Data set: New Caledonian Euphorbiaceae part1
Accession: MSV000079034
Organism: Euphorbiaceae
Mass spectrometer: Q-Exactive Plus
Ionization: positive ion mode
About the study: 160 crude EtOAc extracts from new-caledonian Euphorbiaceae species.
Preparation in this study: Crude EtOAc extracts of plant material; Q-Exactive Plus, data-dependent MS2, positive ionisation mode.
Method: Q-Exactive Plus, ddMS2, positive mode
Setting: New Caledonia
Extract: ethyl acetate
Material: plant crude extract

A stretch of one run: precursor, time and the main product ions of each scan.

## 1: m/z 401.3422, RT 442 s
#Mass,I(rel)
69.071,0.16
71.050,0.20
81.071,0.26
83.086,0.08
85.065,1.00
93.070,0.20
95.086,0.45
97.065,0.13
105.071,0.12
107.086,0.45
109.102,0.26
119.086,0.12
121.102,0.31
123.117,0.08
133.102,0.12
135.117,0.21
137.133,0.07
145.101,0.08
147.117,0.13
149.133,0.18
159.117,0.09
161.133,0.22
163.148,0.24
175.149,0.08
189.164,0.09
201.164,0.09
203.180,0.06
283.263,0.13

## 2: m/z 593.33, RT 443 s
#Mass,I(rel)
64.093,0.13
245.047,0.24
247.062,0.14
247.100,0.10
249.115,0.11
264.102,0.13
277.111,0.10
278.082,0.18
279.090,0.40
430.181,0.17
432.197,0.13
434.215,0.11
445.207,0.20
446.212,0.11
447.221,0.91
448.228,0.82
449.236,0.46
460.238,0.11
461.237,0.23
462.255,0.11
463.253,1.00
464.257,0.14
465.269,0.97
466.276,0.13
489.243,0.23
509.258,0.15
527.269,0.10
529.284,0.32

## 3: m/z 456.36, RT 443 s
#Mass,I(rel)
64.022,0.15
81.071,0.21
93.071,0.14
95.087,0.56
107.087,0.33
109.102,0.40
119.087,0.32
121.103,0.34
123.118,0.16
133.102,0.37
135.118,0.26
147.118,0.25
149.134,0.21
161.134,0.19
163.113,0.19
163.149,0.20
175.150,0.31
177.165,0.27
187.150,0.26
189.166,0.43
201.166,0.22
203.181,1.00
204.185,0.27
205.161,0.71
206.164,0.16
215.182,0.17
283.245,0.13
409.350,0.16

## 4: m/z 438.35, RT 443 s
#Mass,I(rel)
81.071,0.38
93.071,0.24
95.087,1.00
105.071,0.27
107.087,0.67
109.102,0.91
119.087,0.74
121.103,0.70
123.118,0.21
133.103,0.83
135.118,0.31
145.103,0.33
147.118,0.51
159.118,0.41
161.134,0.38
163.150,0.80
173.134,0.33
175.150,0.71
177.166,0.60
187.150,0.31
189.166,0.93
190.169,0.28
201.166,0.79
202.169,0.25
203.181,0.75
215.182,0.68
216.185,0.24
391.340,0.26

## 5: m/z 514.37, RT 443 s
#Mass,I(rel)
69.071,0.18
81.071,0.37
93.071,0.25
95.087,0.81
105.071,0.41
107.087,0.52
109.103,0.47
119.087,0.68
121.103,0.54
123.118,0.18
133.103,0.52
135.118,0.58
147.118,0.67
149.134,0.24
161.134,0.34
163.150,0.19
173.134,0.21
175.150,0.71
177.166,0.24
187.150,0.27
189.166,1.00
190.169,0.24
191.145,0.17
191.181,0.42
203.181,0.26
205.161,0.19
217.161,0.26
277.182,0.36

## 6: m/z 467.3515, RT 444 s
#Mass,I(rel)
69.070,0.13
81.070,0.33
93.070,0.12
95.086,0.52
105.070,0.40
107.086,0.35
109.101,0.28
119.086,0.47
121.101,0.34
123.117,0.15
133.101,0.45
135.117,0.27
145.101,0.09
147.117,0.50
149.132,0.24
161.132,0.20
163.148,0.13
173.132,0.10
175.148,0.24
177.164,0.12
187.148,0.13
189.163,1.00
191.143,0.09
191.179,0.22
203.179,0.09
217.159,0.13
277.179,0.55
467.352,0.24

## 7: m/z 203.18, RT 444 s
#Mass,I(rel)
55.055,0.06
57.071,0.10
67.055,0.04
69.071,0.12
81.070,0.15
83.086,0.06
91.055,0.06
93.071,0.07
95.086,0.45
105.070,0.34
107.086,0.22
109.102,0.33
119.086,0.47
121.101,0.17
123.117,0.04
133.101,0.67
134.105,0.04
135.117,0.05
145.101,0.05
147.117,0.89
148.120,0.04
160.123,0.04
161.133,0.46
175.148,0.09
203.180,1.00

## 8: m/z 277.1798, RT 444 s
#Mass,I(rel)
64.008,0.09
69.071,0.08
81.070,0.12
83.086,0.06
93.070,0.04
95.086,0.21
105.070,0.48
107.086,0.20
109.102,0.10
119.086,0.59
121.101,0.08
133.101,0.92
145.101,0.08
146.109,0.05
147.117,1.00
148.120,0.04
160.125,0.06
161.132,0.20
189.164,0.70
190.167,0.06
277.180,0.11

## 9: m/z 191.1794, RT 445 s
#Mass,I(rel)
55.055,0.05
64.048,0.06
69.071,0.20
79.055,0.03
81.070,0.09
83.086,0.12
93.070,0.17
95.086,0.62
96.089,0.03
97.102,0.09
107.086,0.34
109.101,0.28
111.117,0.03
119.086,0.03
121.101,0.61
122.105,0.03
123.117,0.06
135.117,0.53
136.120,0.03
149.133,0.13
163.149,0.03
191.179,1.00

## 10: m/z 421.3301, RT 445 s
#Mass,I(rel)
57.071,0.08
69.071,0.07
81.071,0.13
83.086,0.07
93.071,0.08
95.086,0.24
105.071,0.04
107.086,0.15
109.102,0.23
119.086,0.11
121.102,0.15
123.118,0.13
133.102,0.12
135.118,0.12
145.102,0.07
147.118,0.13
149.133,0.10
159.118,0.11
161.133,0.09
163.149,0.04
173.133,0.10
175.149,0.10
185.134,0.04
187.149,0.11
189.165,0.07
201.128,0.44
213.164,0.07
421.330,1.00

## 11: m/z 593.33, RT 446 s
#Mass,I(rel)
116.972,0.32
139.989,0.35
245.048,0.25
245.084,0.06
247.064,0.13
249.115,0.11
278.082,0.13
279.091,0.41
395.188,0.14
430.182,0.29
432.197,0.15
434.213,0.10
445.207,0.24
446.215,0.12
447.221,1.00
448.228,0.69
449.236,0.34
450.246,0.06
461.239,0.14
462.254,0.15
463.253,0.69
464.254,0.12
465.270,0.78
466.272,0.14
489.242,0.11
509.256,0.17
513.254,0.12
529.282,0.17

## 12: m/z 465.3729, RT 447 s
#Mass,I(rel)
63.956,0.47
81.070,0.64
93.070,0.38
95.086,1.00
105.070,0.35
107.086,0.78
109.101,0.72
119.086,0.62
121.101,0.83
123.117,0.37
133.101,0.46
135.117,0.69
145.101,0.34
147.117,0.55
149.133,0.34
159.117,0.46
161.133,0.53
163.148,0.46
173.133,0.54
175.148,0.46
177.164,0.50
187.148,0.53
189.164,0.45
201.164,0.44
215.179,0.67
229.195,0.40
241.195,0.30
405.355,0.48

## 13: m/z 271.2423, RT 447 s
#Mass,I(rel)
57.071,0.30
69.071,0.47
81.070,0.67
83.086,0.19
93.070,0.25
95.086,0.67
105.070,1.00
107.086,0.29
109.101,0.32
119.086,0.45
121.101,0.26
123.117,0.25
125.133,0.30
131.086,0.17
133.101,0.28
135.117,0.42
137.133,0.64
145.101,0.21
147.117,0.25
149.133,0.27
159.117,0.18
161.132,0.24
163.148,0.15
175.148,0.22
187.148,0.19
201.165,0.24
215.179,0.30
271.242,0.86

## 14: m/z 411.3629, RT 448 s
#Mass,I(rel)
69.070,0.13
81.070,0.35
83.086,0.13
93.070,0.20
95.086,1.00
107.086,0.44
109.101,0.68
119.086,0.26
121.101,0.60
123.117,0.29
133.101,0.36
135.117,0.57
147.117,0.30
149.133,0.37
159.117,0.17
161.132,0.34
163.148,0.34
173.133,0.16
175.148,0.48
177.164,0.29
187.148,0.22
189.164,0.48
191.179,0.26
201.164,0.28
203.179,0.40
215.179,0.27
229.195,0.17
393.352,0.22

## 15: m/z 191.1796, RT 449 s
#Mass,I(rel)
55.055,0.06
64.086,0.10
67.055,0.03
69.071,0.25
79.055,0.04
81.070,0.13
83.086,0.13
93.070,0.24
95.086,0.69
97.102,0.09
107.086,0.41
109.102,0.38
111.117,0.03
121.101,0.71
123.117,0.06
135.117,0.68
136.120,0.03
149.133,0.16
191.180,1.00

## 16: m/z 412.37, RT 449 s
#Mass,I(rel)
69.071,0.16
81.070,0.44
93.070,0.20
95.086,1.00
105.070,0.16
107.086,0.42
109.102,0.63
119.086,0.30
121.102,0.53
123.117,0.26
133.101,0.31
135.117,0.58
147.117,0.29
149.133,0.33
159.117,0.19
161.133,0.34
163.148,0.29
173.133,0.14
175.148,0.48
177.164,0.23
187.148,0.20
189.164,0.44
190.167,0.12
191.180,0.22
201.164,0.24
203.180,0.33
215.180,0.23
393.352,0.15

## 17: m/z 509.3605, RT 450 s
#Mass,I(rel)
64.024,0.03
449.339,0.14
450.342,0.03
509.361,1.00

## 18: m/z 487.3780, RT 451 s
#Mass,I(rel)
81.070,0.16
93.070,0.14
95.086,0.41
97.102,0.14
107.086,0.36
109.102,0.31
119.086,0.18
121.101,0.31
123.117,0.12
133.101,0.17
135.117,0.42
139.112,0.17
145.101,0.15
147.117,0.20
159.117,0.22
161.133,0.17
163.148,0.58
173.133,0.15
175.148,0.14
181.159,0.49
187.148,0.23
189.164,0.13
191.179,0.15
201.164,0.62
203.180,0.85
215.179,0.14
219.174,1.00
409.347,0.55

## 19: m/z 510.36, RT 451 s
#Mass,I(rel)
64.026,0.06
64.030,0.03
449.340,0.25
450.342,0.12
510.365,1.00

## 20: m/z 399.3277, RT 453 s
#Mass,I(rel)
55.055,0.08
57.071,0.08
64.053,0.12
69.071,0.14
81.071,0.38
93.070,0.20
95.086,1.00
101.060,0.12
105.070,0.10
107.086,0.31
109.102,0.36
119.086,0.15
121.102,0.36
123.117,0.13
133.101,0.21
135.117,0.50
147.117,0.27
149.133,0.44
161.133,0.19
163.148,0.13
173.133,0.10
177.128,0.16
189.164,0.14
191.143,0.14
191.180,0.67
195.138,0.11
203.180,0.14
209.154,0.12

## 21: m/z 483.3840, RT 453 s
#Mass,I(rel)
81.070,0.15
89.060,0.13
93.070,0.07
95.086,0.31
105.070,0.10
107.086,0.16
109.102,0.20
119.086,0.16
121.101,0.19
123.117,0.09
133.101,0.13
135.117,0.21
145.101,0.09
147.117,0.12
149.133,0.09
159.117,0.08
161.133,0.13
163.148,0.10
173.133,0.08
175.148,0.10
187.148,0.07
189.164,0.70
190.168,0.07
191.180,0.10
201.164,0.23
219.174,1.00
220.178,0.08
483.385,0.10

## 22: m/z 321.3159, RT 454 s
#Mass,I(rel)
55.055,0.38
57.071,0.43
67.055,0.38
69.071,1.00
71.050,0.05
71.086,0.25
79.055,0.09
81.071,0.64
83.086,0.77
85.065,0.09
85.102,0.15
93.070,0.17
95.086,0.76
97.065,0.08
97.102,0.71
99.081,0.05
107.086,0.17
109.102,0.45
111.081,0.06
111.117,0.29
121.102,0.34
123.117,0.20
135.117,0.30
137.133,0.07
149.132,0.16
163.148,0.08
303.306,0.10
321.315,0.10

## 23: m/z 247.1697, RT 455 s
#Mass,I(rel)
55.055,0.09
63.990,0.05
69.071,0.07
81.070,0.08
83.086,0.05
93.070,0.12
95.086,0.18
105.070,0.14
107.086,0.23
109.102,0.08
119.086,0.36
121.102,0.11
131.086,0.14
133.101,0.51
145.101,0.28
147.117,0.10
159.117,0.38
161.133,0.10
163.075,0.09
173.096,0.06
173.133,0.18
177.091,0.43
191.107,0.06
201.164,1.00
202.167,0.09
203.180,0.05
229.159,0.08
247.169,0.08

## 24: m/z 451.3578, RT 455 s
#Mass,I(rel)
81.070,0.50
93.070,0.25
95.086,0.67
107.086,0.52
109.102,0.35
119.086,0.32
121.101,0.44
133.101,0.41
135.117,0.58
145.101,0.27
147.117,0.34
149.133,0.85
159.117,0.28
161.133,0.26
163.148,1.00
175.148,0.27
177.164,0.26
187.148,0.30
189.164,0.33
201.164,0.30
203.180,0.27
213.164,0.24
215.180,0.33
227.179,0.23
229.195,0.26
241.195,0.31
255.211,0.45
269.226,0.26

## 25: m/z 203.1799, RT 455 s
#Mass,I(rel)
55.055,0.06
57.071,0.15
67.055,0.04
69.071,0.10
81.071,0.09
83.086,0.06
95.086,0.32
105.070,0.28
107.086,0.14
109.102,0.25
119.086,0.59
121.102,0.14
133.102,0.79
145.102,0.06
146.104,0.05
147.117,1.00
148.120,0.05
159.117,0.04
160.123,0.09
161.133,0.55
175.149,0.08
203.180,0.95

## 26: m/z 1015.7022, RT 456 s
#Mass,I(rel)
83.011,0.27
459.324,0.17
475.356,0.18
519.346,1.00
520.349,0.13

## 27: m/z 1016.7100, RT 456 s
#Mass,I(rel)
83.011,0.36
459.325,0.20
460.328,0.08
475.356,0.20
476.360,0.10
519.346,1.00
520.349,0.43

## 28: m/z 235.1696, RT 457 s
#Mass,I(rel)
55.055,0.06
63.984,0.08
69.071,0.05
83.086,0.07
93.071,0.05
95.086,0.18
107.086,0.12
109.102,0.07
119.086,0.28
121.102,0.12
133.102,0.15
135.117,0.07
147.117,0.10
153.091,0.10
165.091,0.04
189.164,1.00
190.168,0.10
191.180,0.10
235.170,0.07

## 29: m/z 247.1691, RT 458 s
#Mass,I(rel)
55.055,0.08
63.990,0.07
63.993,0.12
69.071,0.06
81.070,0.08
83.086,0.07
93.070,0.09
95.086,0.21
105.070,0.15
107.086,0.28
109.102,0.06
119.086,0.35
121.101,0.12
131.086,0.21
133.101,0.53
145.101,0.30
147.117,0.12
149.096,0.05
159.117,0.44
161.133,0.08
163.076,0.12
173.096,0.05
173.133,0.20
177.091,0.49
201.164,1.00
202.167,0.09
229.159,0.08
247.169,0.06

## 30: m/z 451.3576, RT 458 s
#Mass,I(rel)
63.923,0.47
81.070,0.57
93.070,0.38
95.086,1.00
107.086,0.67
109.102,0.61
119.086,0.47
121.101,0.61
133.102,0.45
135.117,0.83
145.101,0.29
147.117,0.41
149.133,0.86
159.117,0.47
161.133,0.35
163.148,0.93
173.133,0.38
175.148,0.30
177.164,0.48
187.148,0.42
189.164,0.43
201.164,0.36
215.180,0.56
229.196,0.36
241.195,0.37
255.211,0.52
269.227,0.39
391.230,0.38

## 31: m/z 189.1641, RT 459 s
#Mass,I(rel)
55.055,0.03
69.070,0.06
81.070,0.05
83.086,0.03
91.054,0.03
93.070,0.02
95.086,0.20
105.070,0.16
107.086,0.08
109.102,0.03
119.086,0.33
120.089,0.02
121.101,0.03
131.086,0.02
133.101,0.32
145.101,0.02
146.109,0.03
147.117,0.37
148.120,0.02
160.124,0.02
161.132,0.07
174.140,0.03
189.164,1.00

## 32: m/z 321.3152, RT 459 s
#Mass,I(rel)
55.055,0.39
57.071,0.41
67.055,0.36
69.071,1.00
71.049,0.06
71.086,0.23
79.055,0.09
81.070,0.69
83.086,0.81
85.065,0.06
85.102,0.15
93.070,0.20
95.086,0.73
97.065,0.09
97.102,0.69
99.081,0.06
107.086,0.19
109.101,0.49
111.081,0.07
111.117,0.26
121.101,0.35
123.117,0.20
135.117,0.31
137.132,0.08
149.133,0.18
163.148,0.08
303.304,0.09
321.316,0.09

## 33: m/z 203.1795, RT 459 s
#Mass,I(rel)
55.055,0.06
57.071,0.13
63.923,0.10
63.927,0.05
69.071,0.08
81.071,0.14
83.086,0.06
91.055,0.05
93.071,0.06
95.086,0.37
105.070,0.29
107.086,0.18
109.102,0.29
119.086,0.60
121.101,0.17
123.117,0.05
133.101,0.76
145.101,0.05
147.117,0.93
148.121,0.05
159.117,0.04
160.124,0.09
161.133,0.46
162.136,0.04
174.139,0.04
175.149,0.08
203.180,1.00

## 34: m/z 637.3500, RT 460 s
#Mass,I(rel)
63.896,0.21
95.086,0.05
255.053,0.06
303.088,0.05
304.097,0.05
522.228,0.44
536.246,0.12
537.251,0.60
538.259,0.43
539.263,0.05
553.282,0.86
554.284,0.12
555.257,0.17
571.294,1.00
572.297,0.10
573.309,0.49
574.311,0.06
613.335,0.13
614.337,0.07

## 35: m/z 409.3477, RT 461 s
#Mass,I(rel)
69.071,0.59
81.071,0.57
83.086,0.25
93.071,0.29
95.086,1.00
105.070,0.23
107.086,0.61
109.102,0.67
119.086,0.35
121.102,0.61
123.117,0.27
133.101,0.42
135.117,0.43
145.102,0.23
147.117,0.42
149.133,0.63
159.117,0.26
161.133,0.37
163.149,0.58
173.133,0.24
175.149,0.66
177.164,0.45
187.149,0.36
189.164,0.55
201.164,0.23
203.180,0.40
215.180,0.31
229.196,0.22

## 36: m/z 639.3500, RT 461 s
#Mass,I(rel)
523.232,0.25
524.225,0.42
525.230,0.08
537.251,0.12
538.253,0.44
539.253,0.77
540.256,0.44
541.261,0.08
553.273,0.06
554.286,0.39
555.280,0.75
556.278,0.19
557.255,0.19
571.291,0.09
572.298,0.39
573.292,1.00
574.307,0.32
575.306,0.43
576.305,0.06

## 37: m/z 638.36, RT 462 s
#Mass,I(rel)
95.086,0.05
118.968,0.12
141.984,0.10
303.089,0.05
309.101,0.05
522.228,0.56
523.230,0.32
524.224,0.06
536.242,0.18
537.252,0.87
538.258,0.82
539.259,0.35
540.260,0.14
553.201,0.05
553.282,0.94
554.285,0.50
555.273,0.44
556.271,0.14
571.209,0.04
571.293,1.00
572.297,0.61
573.304,0.67
574.313,0.35
575.304,0.15
614.338,0.05

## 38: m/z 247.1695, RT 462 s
#Mass,I(rel)
55.055,0.10
64.072,0.11
69.071,0.09
81.070,0.09
83.086,0.06
93.070,0.14
95.086,0.20
105.070,0.12
107.086,0.27
109.101,0.12
119.086,0.38
121.101,0.16
131.086,0.15
133.101,0.54
135.117,0.10
145.101,0.30
147.117,0.12
159.117,0.33
161.133,0.09
163.076,0.10
173.132,0.23
175.148,0.06
177.091,0.36
201.164,1.00
202.167,0.09
229.160,0.07
229.195,0.11
247.169,0.07

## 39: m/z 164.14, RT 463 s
#Mass,I(rel)
72.938,0.23
90.948,0.08
113.964,0.79
131.974,0.18
164.144,1.00

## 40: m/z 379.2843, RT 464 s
#Mass,I(rel)
64.067,0.04
93.070,0.21
95.086,0.04
105.070,0.05
107.086,0.43
109.101,0.04
121.065,0.13
133.101,0.56
135.117,0.21
161.096,0.53
179.106,1.00
197.117,0.04

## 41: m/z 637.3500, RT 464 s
#Mass,I(rel)
63.899,0.13
245.047,0.18
245.084,0.08
259.099,0.07
262.086,0.13
263.093,0.07
271.074,0.14
273.089,0.08
276.065,0.18
287.057,0.10
303.089,0.07
304.097,1.00
305.104,0.29
447.254,0.05
489.233,0.10
491.246,0.44
492.250,0.09
493.263,0.13
505.263,0.11
506.279,0.06
507.279,0.28
509.294,0.51
510.297,0.08
533.269,0.09
537.246,0.07
553.282,0.12
571.294,0.09
573.310,0.15

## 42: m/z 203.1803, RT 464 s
#Mass,I(rel)
55.055,0.07
57.071,0.03
63.894,0.04
63.898,0.03
67.055,0.05
69.071,0.10
81.071,0.12
83.086,0.06
91.055,0.05
93.071,0.06
95.086,0.34
105.071,0.23
107.086,0.22
109.102,0.27
119.086,0.41
121.102,0.16
123.117,0.05
133.102,0.65
135.117,0.04
145.102,0.04
147.117,0.55
148.121,0.03
159.118,0.03
160.125,0.03
161.133,0.30
174.141,0.04
175.149,0.10
203.180,1.00

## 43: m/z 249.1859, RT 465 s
#Mass,I(rel)
55.055,0.08
63.988,0.04
69.071,0.05
81.070,0.04
83.086,0.05
93.070,0.05
95.086,0.18
105.070,0.05
107.086,0.14
109.102,0.12
119.086,0.17
121.101,0.12
133.101,0.25
135.117,0.08
147.117,0.20
149.133,0.05
153.091,0.07
161.133,0.12
167.107,0.08
189.164,0.09
202.167,0.04
203.180,1.00
204.183,0.07
205.195,0.05

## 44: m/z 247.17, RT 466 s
#Mass,I(rel)
81.070,0.04
93.070,0.07
95.086,0.10
105.070,0.07
107.086,0.13
109.102,0.06
119.086,0.16
121.102,0.06
131.086,0.10
133.101,0.27
145.101,0.20
147.117,0.06
159.117,0.18
161.132,0.04
163.076,0.05
173.133,0.09
177.091,0.18
201.164,1.00
202.167,0.09
229.160,0.04
247.169,0.07

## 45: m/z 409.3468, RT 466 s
#Mass,I(rel)
69.071,0.26
81.070,0.38
83.086,0.23
93.070,0.19
95.086,0.72
105.070,0.16
107.086,0.44
109.102,0.55
119.086,0.33
121.101,0.49
123.117,0.21
133.101,0.27
135.117,0.30
145.101,0.14
147.117,0.29
149.133,0.35
159.117,0.17
161.133,0.27
163.112,0.15
163.148,0.35
173.133,0.14
175.148,1.00
177.164,0.29
187.148,0.16
189.164,0.38
191.180,0.18
201.164,0.23
203.180,0.29

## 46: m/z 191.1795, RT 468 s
#Mass,I(rel)
55.055,0.06
69.071,0.21
81.070,0.09
83.086,0.11
93.070,0.18
95.086,0.56
97.102,0.11
107.086,0.33
109.102,0.28
121.101,0.66
122.105,0.04
123.117,0.06
135.117,0.55
136.120,0.03
149.132,0.14
191.180,1.00

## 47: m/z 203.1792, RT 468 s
#Mass,I(rel)
55.055,0.08
67.055,0.06
69.070,0.09
81.070,0.13
83.086,0.06
91.055,0.04
93.070,0.06
95.086,0.39
105.070,0.26
107.086,0.23
109.101,0.28
119.086,0.45
121.101,0.16
123.117,0.05
133.101,0.65
135.117,0.04
145.101,0.03
147.117,0.62
148.120,0.03
159.116,0.04
160.123,0.03
161.132,0.34
174.140,0.04
175.148,0.08
203.179,1.00

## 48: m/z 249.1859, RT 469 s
#Mass,I(rel)
55.055,0.10
69.071,0.06
81.071,0.05
83.086,0.07
93.071,0.07
95.086,0.22
97.102,0.07
105.070,0.06
107.086,0.18
109.102,0.14
119.086,0.21
121.102,0.15
133.102,0.30
135.118,0.10
147.117,0.23
149.133,0.08
153.092,0.08
161.133,0.11
167.107,0.10
175.149,0.05
189.165,0.13
203.180,1.00
204.183,0.09
205.196,0.06

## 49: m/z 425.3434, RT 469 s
#Mass,I(rel)
64.019,0.21
69.071,0.18
81.070,0.75
93.070,0.17
95.086,1.00
107.086,0.31
109.102,0.48
119.086,0.28
121.101,0.40
123.117,0.44
133.101,0.29
135.117,0.46
137.133,0.98
147.117,0.22
149.133,0.41
161.132,0.33
173.133,0.20
175.148,0.27
177.164,0.18
189.164,0.32
203.179,0.29
229.195,0.36
241.195,0.31
243.211,0.54
255.211,0.48
301.216,0.23
379.336,0.54
425.342,0.97

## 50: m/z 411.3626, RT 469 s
#Mass,I(rel)
64.075,0.29
69.071,0.39
81.070,0.57
83.086,0.27
93.071,0.23
95.086,1.00
97.102,0.20
107.086,0.43
109.102,0.65
119.086,0.33
121.101,0.60
123.117,0.32
133.101,0.35
135.117,0.57
147.117,0.39
149.133,0.36
159.117,0.15
161.133,0.35
163.148,0.33
173.132,0.16
175.148,0.62
177.164,0.30
187.148,0.20
189.164,0.50
191.180,0.21
201.164,0.20
203.179,0.47
215.179,0.22

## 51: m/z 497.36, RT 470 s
#Mass,I(rel)
69.071,0.22
81.071,0.42
83.086,0.30
89.060,0.53
93.070,0.35
95.086,0.70
105.070,0.22
107.086,0.45
109.102,0.54
119.086,0.45
121.102,0.57
133.101,0.42
135.117,0.31
145.101,0.26
147.117,0.39
159.117,0.27
161.132,0.28
163.149,0.28
173.133,0.23
175.148,0.30
187.148,0.32
189.164,0.47
191.180,0.57
201.165,1.00
202.168,0.21
203.180,0.57
229.195,0.13
497.365,0.57
